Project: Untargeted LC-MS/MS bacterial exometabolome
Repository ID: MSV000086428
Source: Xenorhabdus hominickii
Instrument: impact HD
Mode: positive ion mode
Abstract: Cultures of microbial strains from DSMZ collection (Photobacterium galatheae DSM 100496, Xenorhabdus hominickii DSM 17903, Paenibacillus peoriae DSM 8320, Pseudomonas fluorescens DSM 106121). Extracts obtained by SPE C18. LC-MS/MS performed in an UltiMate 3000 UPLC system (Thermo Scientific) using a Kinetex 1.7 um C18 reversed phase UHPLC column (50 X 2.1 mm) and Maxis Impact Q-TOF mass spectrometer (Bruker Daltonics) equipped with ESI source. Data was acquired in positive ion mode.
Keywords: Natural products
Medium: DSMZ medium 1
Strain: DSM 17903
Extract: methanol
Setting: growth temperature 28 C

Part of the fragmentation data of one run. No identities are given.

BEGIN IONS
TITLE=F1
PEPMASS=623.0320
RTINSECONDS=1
289.928 44
331.941 59
351.948 60
393.960 131
413.967 110
415.963 110
455.980 138
457.977 46
475.987 145
477.984 265
540.003 762
541.005 76
558.015 261
623.032 999
END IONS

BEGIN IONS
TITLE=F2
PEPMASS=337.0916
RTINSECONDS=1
98.933 113
101.907 156
116.945 93
119.922 149
134.961 73
137.935 117
155.950 125
179.933 236
194.974 95
197.948 577
215.961 999
216.965 58
292.970 161
337.091 125
END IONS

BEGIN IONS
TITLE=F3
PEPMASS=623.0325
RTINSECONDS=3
289.928 40
331.938 73
351.947 48
393.961 151
413.969 85
415.964 111
455.981 127
475.988 149
477.984 296
478.981 40
540.003 781
541.008 89
558.015 251
623.032 999
END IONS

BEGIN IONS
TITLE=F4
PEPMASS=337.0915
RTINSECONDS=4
98.930 109
101.907 405
116.948 70
119.921 118
137.935 149
155.949 129
179.935 157
194.973 101
197.948 698
215.961 999
216.962 57
274.960 75
292.970 122
337.090 121
END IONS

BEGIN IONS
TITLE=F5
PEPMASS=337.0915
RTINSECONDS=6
98.932 105
101.906 298
119.920 133
134.959 86
137.936 122
155.948 174
179.934 300
182.924 79
196.968 68
197.948 888
215.960 999
217.957 104
275.967 72
292.973 133
END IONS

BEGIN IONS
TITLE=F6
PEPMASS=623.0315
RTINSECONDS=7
331.942 62
351.946 52
393.962 125
413.967 96
415.964 86
455.982 148
475.988 133
477.985 272
540.003 693
541.007 82
558.015 285
623.033 999
END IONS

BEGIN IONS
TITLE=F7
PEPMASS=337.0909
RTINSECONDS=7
98.932 89
101.906 228
119.922 114
134.962 66
137.935 104
155.950 124
179.935 208
194.973 105
196.972 53
197.948 414
215.961 999
274.955 65
292.968 87
337.093 104
END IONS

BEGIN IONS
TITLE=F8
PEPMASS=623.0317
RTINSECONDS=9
289.927 41
331.940 54
351.949 57
353.943 40
393.959 147
413.968 66
415.964 120
455.980 119
475.987 159
477.984 272
540.003 756
541.007 95
558.014 278
623.032 999
END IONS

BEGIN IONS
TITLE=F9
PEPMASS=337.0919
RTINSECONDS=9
98.931 87
101.907 274
116.946 74
119.922 185
137.935 165
155.949 119
179.935 194
194.970 68
197.948 665
200.935 59
215.960 999
217.960 76
274.959 85
292.969 126
END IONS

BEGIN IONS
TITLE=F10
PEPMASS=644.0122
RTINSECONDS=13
159.018 118
175.089 135
186.967 113
191.049 973
192.050 142
207.024 370
219.059 999
220.058 118
235.038 219
268.984 157
359.152 101
383.081 128
441.159 198
644.013 780
END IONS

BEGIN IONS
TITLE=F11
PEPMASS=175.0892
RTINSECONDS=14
70.014 999
71.017 55
72.030 31
98.016 33
112.046 38
116.030 143
118.047 39
130.060 245
158.060 43
175.089 68
END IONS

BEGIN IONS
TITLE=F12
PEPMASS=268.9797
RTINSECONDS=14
104.950 999
156.008 48
165.071 31
183.084 38
186.968 123
191.049 45
210.098 78
211.082 299
END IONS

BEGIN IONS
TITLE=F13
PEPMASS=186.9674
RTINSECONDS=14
84.033 192
84.992 352
102.965 52
104.950 999
112.034 79
112.994 161
114.001 205
118.979 58
119.981 157
120.979 184
138.992 90
141.065 67
144.079 62
169.067 260
END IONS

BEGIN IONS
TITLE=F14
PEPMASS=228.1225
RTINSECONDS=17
70.014 47
98.016 326
99.012 215
124.037 42
125.033 143
141.030 97
141.067 893
142.070 69
154.041 95
169.067 999
170.070 91
209.104 107
211.092 47
228.123 77
END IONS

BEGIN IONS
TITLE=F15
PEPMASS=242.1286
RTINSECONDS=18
84.033 270
86.013 169
112.009 526
141.031 953
142.034 61
155.049 97
157.065 63
169.030 66
170.038 338
185.064 126
197.102 129
225.100 999
226.103 95
242.130 104
END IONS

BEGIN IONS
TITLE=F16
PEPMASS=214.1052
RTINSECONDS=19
70.014 101
84.992 195
98.016 336
112.994 106
116.030 32
127.049 506
128.051 45
132.922 58
136.026 336
137.011 30
150.935 119
155.049 999
156.052 81
214.106 64
END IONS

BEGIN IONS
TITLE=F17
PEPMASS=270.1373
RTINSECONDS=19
86.013 46
98.016 77
120.042 58
141.030 209
164.087 38
165.071 263
183.084 249
210.099 188
211.083 999
212.086 108
270.138 182
END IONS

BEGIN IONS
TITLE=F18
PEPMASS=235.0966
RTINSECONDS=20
70.014 42
82.005 82
83.013 51
93.000 45
98.931 48
110.030 999
111.032 55
121.000 48
154.041 63
162.071 141
166.030 50
207.099 82
217.084 77
235.097 525
END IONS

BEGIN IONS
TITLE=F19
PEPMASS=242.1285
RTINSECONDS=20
84.034 265
86.013 180
112.010 495
134.060 69
141.030 999
142.035 66
169.030 78
170.038 332
179.089 75
185.064 77
197.102 143
225.100 953
226.104 115
242.129 110
END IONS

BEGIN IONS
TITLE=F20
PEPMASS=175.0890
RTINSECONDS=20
70.014 999
70.998 40
71.018 35
72.029 39
94.965 43
98.016 57
98.932 359
116.030 228
116.945 306
130.061 243
134.961 133
150.934 71
152.974 189
175.090 117
END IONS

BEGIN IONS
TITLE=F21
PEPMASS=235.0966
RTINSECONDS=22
70.014 47
80.997 31
82.005 90
83.013 56
93.000 46
110.030 999
111.033 58
121.000 43
154.041 64
162.071 144
166.030 43
207.098 80
217.084 90
235.097 537
END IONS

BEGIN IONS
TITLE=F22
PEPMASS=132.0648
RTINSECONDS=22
69.019 72
70.019 35
83.014 42
86.049 999
87.051 50
91.979 97
95.018 35
106.023 50
109.010 38
110.029 76
118.995 362
END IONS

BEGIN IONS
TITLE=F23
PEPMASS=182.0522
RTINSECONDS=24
86.013 122
91.008 999
92.012 68
95.004 419
107.007 214
109.023 59
118.026 67
119.009 667
120.013 94
123.005 461
124.009 64
136.039 710
137.042 76
147.010 93
END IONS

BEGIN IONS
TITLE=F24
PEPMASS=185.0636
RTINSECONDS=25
67.998 312
70.014 217
71.993 169
86.013 999
92.012 85
94.021 260
98.016 81
111.050 116
114.015 439
137.041 94
139.052 136
157.064 248
170.038 87
185.064 947
END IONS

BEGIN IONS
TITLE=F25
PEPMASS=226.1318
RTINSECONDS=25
70.014 121
84.034 98
98.016 64
112.035 55
125.033 999
126.036 66
141.067 75
153.032 84
154.040 553
169.066 82
181.105 191
209.103 891
210.106 103
226.132 69
END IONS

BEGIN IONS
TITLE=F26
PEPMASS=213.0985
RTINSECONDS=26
70.014 230
86.050 45
116.030 49
118.996 62
121.026 53
125.033 999
126.036 64
132.923 56
136.025 711
137.011 37
137.027 45
150.935 103
153.032 109
195.049 190
END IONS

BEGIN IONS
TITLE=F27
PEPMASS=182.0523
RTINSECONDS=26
67.998 237
70.014 216
86.013 575
91.008 999
92.012 124
94.020 178
95.004 516
107.006 159
114.014 166
119.010 706
123.006 424
136.039 737
139.051 178
157.064 129
END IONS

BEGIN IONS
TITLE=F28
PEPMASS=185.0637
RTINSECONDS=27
67.997 277
70.014 475
71.993 185
86.013 957
94.021 280
98.016 134
111.050 215
114.015 235
138.986 90
139.052 153
140.037 87
154.041 117
157.065 228
185.064 999
END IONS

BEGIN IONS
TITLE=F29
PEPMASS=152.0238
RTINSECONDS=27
70.014 304
79.975 68
82.017 186
84.993 81
92.962 41
106.022 57
106.993 59
109.993 493
127.049 199
128.008 126
134.022 201
134.994 999
135.998 80
152.023 292
END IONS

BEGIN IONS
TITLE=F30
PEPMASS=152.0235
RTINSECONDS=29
70.014 512
79.976 62
82.017 362
84.993 97
99.048 79
106.993 72
109.993 412
127.048 269
128.008 99
134.011 49
134.022 54
134.994 999
135.997 49
152.023 448
END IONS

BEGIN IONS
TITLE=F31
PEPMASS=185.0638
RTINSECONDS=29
59.991 149
70.014 999
86.013 312
94.021 131
98.016 357
114.016 171
120.971 149
136.994 111
139.051 388
140.980 128
148.005 269
154.040 203
157.065 348
185.062 407
END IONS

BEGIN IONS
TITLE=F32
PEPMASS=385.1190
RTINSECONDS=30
87.975 169
133.990 673
134.993 33
136.025 999
137.027 74
END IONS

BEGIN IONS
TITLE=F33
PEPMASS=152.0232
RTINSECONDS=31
70.014 398
79.976 49
82.017 257
84.992 103
92.963 40
99.048 62
106.993 65
109.993 401
127.049 249
128.008 119
134.011 59
134.993 999
135.996 78
152.023 343
END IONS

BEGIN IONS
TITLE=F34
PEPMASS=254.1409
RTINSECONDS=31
70.014 44
98.016 159
98.931 73
116.946 54
122.057 53
125.033 307
134.960 49
166.103 86
167.087 667
168.090 67
194.102 309
195.086 999
196.089 110
254.141 153
END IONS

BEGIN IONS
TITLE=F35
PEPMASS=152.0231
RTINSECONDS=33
70.014 364
81.993 59
82.017 282
84.993 73
92.963 48
99.048 64
106.992 74
109.993 397
127.049 210
128.008 138
134.010 48
134.994 999
135.995 59
152.023 349
END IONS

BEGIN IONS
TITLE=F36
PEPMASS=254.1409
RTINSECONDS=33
70.014 42
98.016 160
98.932 37
122.058 49
125.033 280
166.103 75
167.087 623
168.090 70
194.102 301
195.086 999
196.089 107
220.084 40
254.141 182
END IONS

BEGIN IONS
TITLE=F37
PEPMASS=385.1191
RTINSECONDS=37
87.975 138
120.041 32
133.990 587
134.995 35
136.025 999
137.027 74
155.048 30
188.041 31
221.067 53
END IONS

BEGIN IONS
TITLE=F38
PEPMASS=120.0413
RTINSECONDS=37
76.989 140
80.985 59
91.009 501
92.011 53
95.005 138
102.004 75
103.011 999
104.015 182
105.003 231
118.025 118
120.041 170
END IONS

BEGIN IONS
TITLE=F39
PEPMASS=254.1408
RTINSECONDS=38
70.014 31
98.016 96
122.057 31
125.033 227
167.087 379
168.090 37
194.102 113
195.086 999
196.089 112
254.141 114
END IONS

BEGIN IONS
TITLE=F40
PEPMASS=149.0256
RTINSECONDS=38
76.990 86
79.005 240
80.987 57
91.008 99
93.024 79
93.996 41
95.004 95
102.004 47
103.011 999
104.016 68
105.002 156
107.008 38
109.993 127
134.994 206
END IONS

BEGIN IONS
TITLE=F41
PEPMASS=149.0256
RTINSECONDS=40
70.014 48
76.988 71
79.005 339
80.998 69
84.035 52
91.011 120
93.026 91
95.004 121
102.004 72
103.011 999
104.017 69
105.003 237
109.993 165
134.993 117
END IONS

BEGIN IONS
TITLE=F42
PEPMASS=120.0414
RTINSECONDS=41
76.988 150
77.995 43
80.985 73
91.009 583
92.013 65
93.014 42
95.005 235
102.003 143
103.012 999
104.015 89
105.002 328
117.019 31
118.026 97
120.043 103
END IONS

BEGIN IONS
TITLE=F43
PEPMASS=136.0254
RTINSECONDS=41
91.979 196
93.995 53
109.009 64
118.995 999
119.999 80
136.025 750
END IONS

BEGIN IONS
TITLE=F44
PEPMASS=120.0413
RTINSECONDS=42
76.990 76
80.984 67
91.009 314
92.011 39
95.005 120
102.004 53
103.011 999
104.014 124
105.002 168
106.007 49
118.025 139
120.041 196
END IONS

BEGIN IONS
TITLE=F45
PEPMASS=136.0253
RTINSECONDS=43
91.979 164
93.994 64
109.008 92
118.996 999
119.998 63
136.026 578
END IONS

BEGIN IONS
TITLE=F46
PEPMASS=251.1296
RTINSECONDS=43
98.016 89
110.030 301
125.033 215
167.087 298
178.105 91
194.102 56
195.086 999
251.130 69
END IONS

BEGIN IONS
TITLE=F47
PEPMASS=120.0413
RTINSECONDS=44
76.988 117
91.009 336
92.012 73
93.022 37
95.005 124
102.003 99
103.011 999
104.015 108
105.001 170
118.026 118
120.041 146
END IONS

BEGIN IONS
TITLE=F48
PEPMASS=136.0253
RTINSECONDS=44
91.979 175
93.995 61
109.010 62
118.996 999
119.998 84
136.025 565
END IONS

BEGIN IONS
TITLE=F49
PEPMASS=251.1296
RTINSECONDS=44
70.014 31
98.016 94
110.030 228
125.032 212
167.087 287
178.105 65
194.101 52
195.086 999
251.130 49
END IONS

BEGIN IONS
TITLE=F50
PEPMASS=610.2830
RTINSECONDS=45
127.048 596
136.025 202
155.049 599
189.059 265
250.097 91
268.088 178
268.109 196
286.123 999
287.127 132
325.137 199
422.194 215
456.202 311
553.259 242
610.284 682
END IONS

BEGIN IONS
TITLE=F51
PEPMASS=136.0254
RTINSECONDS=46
91.979 171
93.994 73
109.009 75
118.996 999
119.999 85
136.026 671
END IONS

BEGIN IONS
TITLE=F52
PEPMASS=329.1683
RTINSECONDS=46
70.014 215
98.932 83
116.946 72
120.041 118
127.049 999
128.053 57
132.043 69
136.025 410
155.048 726
156.051 61
169.103 165
210.947 62
264.103 78
292.101 62
END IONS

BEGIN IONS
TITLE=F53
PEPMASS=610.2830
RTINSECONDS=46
127.049 639
136.025 177
155.049 602
189.059 329
250.097 123
268.086 165
268.110 210
286.123 999
287.127 142
325.137 262
422.195 230
456.202 261
553.259 251
610.283 769
END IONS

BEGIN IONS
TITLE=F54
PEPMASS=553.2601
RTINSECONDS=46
70.014 127
127.049 821
136.025 622
155.049 712
171.046 142
229.095 999
230.099 126
268.085 542
286.122 139
325.137 215
399.178 320
422.195 158
496.236 208
553.260 419
END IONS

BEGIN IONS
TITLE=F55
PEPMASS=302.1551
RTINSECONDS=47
70.016 38
84.033 35
86.013 472
86.049 91
110.030 126
127.049 34
136.038 35
189.059 999
190.061 70
END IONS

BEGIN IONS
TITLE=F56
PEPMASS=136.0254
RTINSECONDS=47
91.979 110
93.994 35
109.009 58
118.996 999
119.999 58
136.025 540
END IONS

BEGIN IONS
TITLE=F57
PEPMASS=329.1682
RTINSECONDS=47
70.014 273
98.932 132
116.946 120
127.048 999
128.051 67
132.044 63
134.960 96
136.025 398
152.972 64
155.049 744
169.103 199
264.104 78
272.141 61
303.071 126
END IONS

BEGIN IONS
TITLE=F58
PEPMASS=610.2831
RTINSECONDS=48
127.048 533
136.026 125
155.048 620
189.059 258
250.099 112
268.089 115
268.110 171
286.123 999
287.126 130
325.136 193
422.196 243
456.203 271
553.260 241
610.283 742
END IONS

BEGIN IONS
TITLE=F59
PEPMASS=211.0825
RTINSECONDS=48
67.997 62
70.014 285
83.997 43
86.013 360
98.015 823
99.018 28
114.015 796
116.031 92
136.020 32
148.938 60
167.087 46
168.028 46
186.039 45
211.082 999
END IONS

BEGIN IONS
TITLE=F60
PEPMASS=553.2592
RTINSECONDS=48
127.049 800
136.026 395
155.048 721
171.045 166
229.095 999
230.098 108
250.098 94
268.087 381
286.123 172
325.136 211
399.177 257
422.194 158
496.235 226
553.261 433
END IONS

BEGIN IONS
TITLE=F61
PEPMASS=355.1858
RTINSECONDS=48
70.014 60
84.034 155
116.031 175
129.065 999
130.068 80
136.025 201
169.065 90
194.973 54
195.084 54
216.029 94
222.097 56
234.043 84
240.113 219
355.190 59
END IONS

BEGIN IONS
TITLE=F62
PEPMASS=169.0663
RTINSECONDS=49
70.014 999
71.017 41
71.994 170
96.036 225
98.016 337
104.015 88
121.045 126
124.037 97
134.024 116
141.067 140
152.037 86
154.041 73
167.050 47
169.067 701
END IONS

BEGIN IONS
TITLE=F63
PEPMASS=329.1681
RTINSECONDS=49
70.014 231
98.931 112
116.946 91
127.049 999
128.052 56
134.960 67
136.026 328
152.974 50
155.049 731
156.051 65
169.103 166
197.103 45
272.141 69
303.071 101
END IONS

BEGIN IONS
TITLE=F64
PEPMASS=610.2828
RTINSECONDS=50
127.049 623
136.025 116
155.049 590
189.059 260
250.098 115
268.086 106
268.110 191
286.122 999
287.126 153
325.136 213
422.196 236
456.203 267
553.259 224
610.284 770
END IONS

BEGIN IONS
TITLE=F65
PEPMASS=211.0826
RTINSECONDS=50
67.998 47
70.014 190
83.997 33
86.014 249
98.016 529
114.014 725
115.017 56
116.030 37
148.940 31
150.933 31
168.025 44
170.041 35
186.037 33
211.083 999
END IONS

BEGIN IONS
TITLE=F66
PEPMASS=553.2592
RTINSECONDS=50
127.049 922
136.025 387
155.049 836
171.046 161
229.096 999
230.099 138
268.086 286
268.108 226
286.122 164
325.138 200
399.179 255
422.195 194
496.236 263
553.262 523
END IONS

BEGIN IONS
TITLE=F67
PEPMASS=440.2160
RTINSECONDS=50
70.014 127
116.031 54
127.049 201
136.025 127
155.049 109
158.060 95
175.089 109
212.116 61
255.125 371
256.128 62
266.096 51
286.121 54
291.076 232
440.218 999
END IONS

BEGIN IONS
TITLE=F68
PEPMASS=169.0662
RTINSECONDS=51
67.998 36
70.014 999
71.018 87
71.994 270
96.036 319
98.016 365
121.044 50
124.037 97
134.023 156
141.067 191
152.037 92
154.040 86
167.049 74
169.066 860
END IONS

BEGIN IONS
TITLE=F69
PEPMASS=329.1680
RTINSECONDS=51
70.014 249
98.932 102
116.946 69
127.049 999
128.052 65
134.960 58
136.025 216
152.974 50
155.048 677
156.052 57
169.103 168
197.102 41
272.141 53
303.071 64
END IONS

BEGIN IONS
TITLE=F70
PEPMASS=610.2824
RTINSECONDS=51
127.049 608
136.026 75
155.049 644
171.045 97
189.059 284
250.097 98
268.110 209
286.122 999
287.125 142
325.137 250
422.195 213
456.203 283
553.259 219
610.283 786
END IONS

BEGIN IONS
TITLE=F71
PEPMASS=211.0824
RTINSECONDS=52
67.998 37
70.014 200
86.013 207
95.997 26
98.016 530
99.019 46
114.014 701
115.016 30
116.029 25
130.926 33
148.941 39
150.935 31
167.087 24
211.083 999
END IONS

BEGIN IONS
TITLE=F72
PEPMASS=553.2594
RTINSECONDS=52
127.048 785
136.025 175
155.048 825
171.047 143
229.095 999
230.099 135
268.085 182
268.109 206
286.124 158
325.137 217
399.178 244
422.195 183
496.237 257
553.260 404
END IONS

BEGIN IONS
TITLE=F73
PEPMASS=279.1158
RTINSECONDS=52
86.013 91
98.931 129
103.012 98
116.946 99
120.041 999
121.045 65
132.029 393
134.960 60
152.973 44
END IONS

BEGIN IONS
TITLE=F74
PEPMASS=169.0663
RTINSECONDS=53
70.014 999
71.017 36
71.994 209
96.036 235
98.016 292
113.067 30
124.037 111
134.023 135
141.067 187
152.037 132
154.040 114
167.052 48
169.067 734
END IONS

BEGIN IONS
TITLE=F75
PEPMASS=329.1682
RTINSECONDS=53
70.014 231
98.931 88
116.946 80
127.049 999
128.052 62
134.960 54
136.025 141
152.974 45
155.049 739
156.052 62
169.103 177
197.102 62
272.143 51
303.071 74
END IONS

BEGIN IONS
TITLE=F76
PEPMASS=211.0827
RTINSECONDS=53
70.014 152
72.030 39
84.033 32
86.014 241
98.016 544
114.014 781
115.023 27
130.925 31
148.941 42
150.935 46
165.072 38
166.952 38
168.024 35
211.082 999
END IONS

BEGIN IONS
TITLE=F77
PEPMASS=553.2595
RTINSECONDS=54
127.049 757
155.048 828
171.046 108
229.096 999
250.098 105
254.136 103
268.110 210
286.123 125
325.137 208
329.168 93
399.179 261
422.197 177
496.236 224
553.261 443
END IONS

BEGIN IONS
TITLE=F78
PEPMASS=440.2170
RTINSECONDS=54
70.014 151
116.030 75
127.049 279
155.048 174
156.048 70
158.060 120
175.089 80
210.948 82
212.114 79
215.115 108
255.125 424
286.125 92
291.077 210
440.217 999
END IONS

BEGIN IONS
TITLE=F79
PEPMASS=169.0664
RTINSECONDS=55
70.014 999
71.016 54
71.994 215
96.036 234
98.016 288
99.016 35
113.066 42
124.037 97
134.024 235
141.067 136
152.038 73
154.041 72
167.051 58
169.066 777
END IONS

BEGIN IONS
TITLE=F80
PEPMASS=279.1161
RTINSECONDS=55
86.013 93
98.932 80
103.011 109
116.946 43
120.041 999
121.045 79
132.029 342
134.960 41
150.043 36
END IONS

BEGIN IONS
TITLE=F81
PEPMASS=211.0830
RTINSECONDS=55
67.997 95
70.015 280
84.034 48
86.014 310
98.016 858
114.015 787
115.017 52
125.032 37
134.025 44
136.041 39
148.939 123
150.936 69
168.026 54
211.083 999
END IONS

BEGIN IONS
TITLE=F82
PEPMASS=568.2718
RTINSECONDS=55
127.049 486
152.024 77
155.049 649
189.059 446
208.080 84
212.077 100
226.095 150
229.097 121
283.121 123
286.122 999
287.126 170
343.150 200
380.185 148
568.273 486
END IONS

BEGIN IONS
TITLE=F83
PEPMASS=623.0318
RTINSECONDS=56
286.121 43
287.931 41
331.939 51
351.947 54
393.962 129
413.969 81
415.965 98
455.981 143
475.989 138
477.985 237
540.004 712
541.007 80
558.015 242
623.032 999
END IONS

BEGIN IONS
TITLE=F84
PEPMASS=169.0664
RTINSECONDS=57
70.014 999
71.018 68
71.994 265
96.036 214
98.016 373
99.017 55
121.043 61
124.038 195
134.023 192
141.065 112
152.037 134
154.039 75
167.051 83
169.068 757
END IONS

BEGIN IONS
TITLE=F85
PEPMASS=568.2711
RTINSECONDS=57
70.014 101
127.049 435
155.048 699
189.059 478
212.078 114
226.095 169
229.097 161
255.124 101
283.123 200
286.123 999
287.127 139
343.150 205
380.184 204
568.273 502
END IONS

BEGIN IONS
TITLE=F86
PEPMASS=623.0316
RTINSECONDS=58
155.048 37
286.122 49
331.941 74
351.949 46
393.961 136
413.967 87
415.964 79
455.981 133
475.989 168
477.984 271
540.004 709
541.005 92
558.015 278
623.032 999
END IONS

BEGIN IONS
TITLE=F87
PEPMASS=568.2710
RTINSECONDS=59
127.048 436
155.048 592
189.059 513
190.061 70
208.081 69
212.078 90
226.095 117
229.095 127
283.122 190
286.123 999
287.126 139
343.148 224
380.184 173
568.271 496
END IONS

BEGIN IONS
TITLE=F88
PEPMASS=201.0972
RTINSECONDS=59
86.050 176
98.931 999
116.946 722
118.981 41
121.037 47
125.032 62
126.054 42
133.040 37
134.959 563
148.928 48
152.973 481
160.971 112
182.976 41
185.965 60
END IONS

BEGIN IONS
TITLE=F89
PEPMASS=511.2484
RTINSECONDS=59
127.048 592
132.028 151
136.026 307
155.048 567
208.082 135
226.096 157
229.095 999
230.099 149
255.125 185
267.060 169
283.124 163
286.123 183
380.182 116
511.253 417
END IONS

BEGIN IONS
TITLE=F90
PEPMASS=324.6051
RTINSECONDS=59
98.933 161
127.048 180
186.900 204
195.086 190
259.018 148
260.079 207
264.080 190
273.087 807
285.058 178
296.091 999
301.032 458
303.071 452
305.096 171
323.087 145
END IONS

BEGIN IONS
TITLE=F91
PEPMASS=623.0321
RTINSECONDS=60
286.123 51
331.939 65
351.946 61
393.960 111
413.968 88
415.962 97
455.981 129
475.988 154
477.985 271
478.987 42
540.003 737
541.007 82
558.014 272
623.032 999
END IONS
